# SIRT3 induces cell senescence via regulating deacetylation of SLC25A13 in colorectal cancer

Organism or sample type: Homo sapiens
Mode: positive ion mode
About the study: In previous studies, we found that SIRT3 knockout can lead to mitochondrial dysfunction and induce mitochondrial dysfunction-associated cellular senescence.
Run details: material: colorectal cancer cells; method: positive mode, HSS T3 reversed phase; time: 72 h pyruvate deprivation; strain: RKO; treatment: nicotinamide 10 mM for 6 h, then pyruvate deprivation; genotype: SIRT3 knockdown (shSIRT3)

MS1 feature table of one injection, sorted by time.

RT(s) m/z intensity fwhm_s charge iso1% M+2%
131 346.008 4.1e5 3 - - -
131 87.026 2.5e6 13 - - -
131 175.035 7.0e5 17 - - -
131 149.998 6.9e5 10 - - -
131 105.000 5.0e5 10 - - -
131 475.106 4.5e5 8 - - -
131 492.050 3.8e5 8 - - -
132 110.035 4.0e6 6 - - -
132 756.250 3.0e6 3 1 25 -
132 365.111 2.7e6 6 - - -
132 304.101 1.8e6 6 - - -
132 150.063 1.5e6 10 - - -
132 149.026 7.9e5 36 - - -
132 109.051 4.9e5 9 - - -
132 339.083 4.1e5 4 - - -
133 459.138 4.7e6 8 1 18 -
133 454.153 2.6e6 4 - - -
133 150.051 1.9e6 12 - - -
133 128.045 1.3e6 10 - - -
133 184.046 9.8e5 8 - - -
133 168.050 7.0e5 7 - - -
133 352.099 6.8e5 3 - - -
133 105.056 6.5e5 8 - - -
134 476.090 3.0e6 9 - - -
134 317.101 1.2e6 12 - - -
134 759.133 8.2e5 7 - - -
134 498.072 7.9e5 6 - - -
135 102.055 5.7e6 22 - - -
135 417.122 2.6e6 9 1 14 -
135 487.176 2.2e6 6 1 36 -
135 266.073 2.2e6 8 - - -
135 95.024 7.5e5 13 - - -
135 134.031 6.4e5 7 - - -
135 113.030 6.2e5 16 - - -
135 195.122 4.7e5 6 - - -
135 113.047 3.8e5 4 - - -
136 114.031 1.1e6 9 - - -
136 109.028 7.3e5 348 - - -
136 96.841 5.6e5 6 - - -
136 278.062 5.2e5 6 - - -
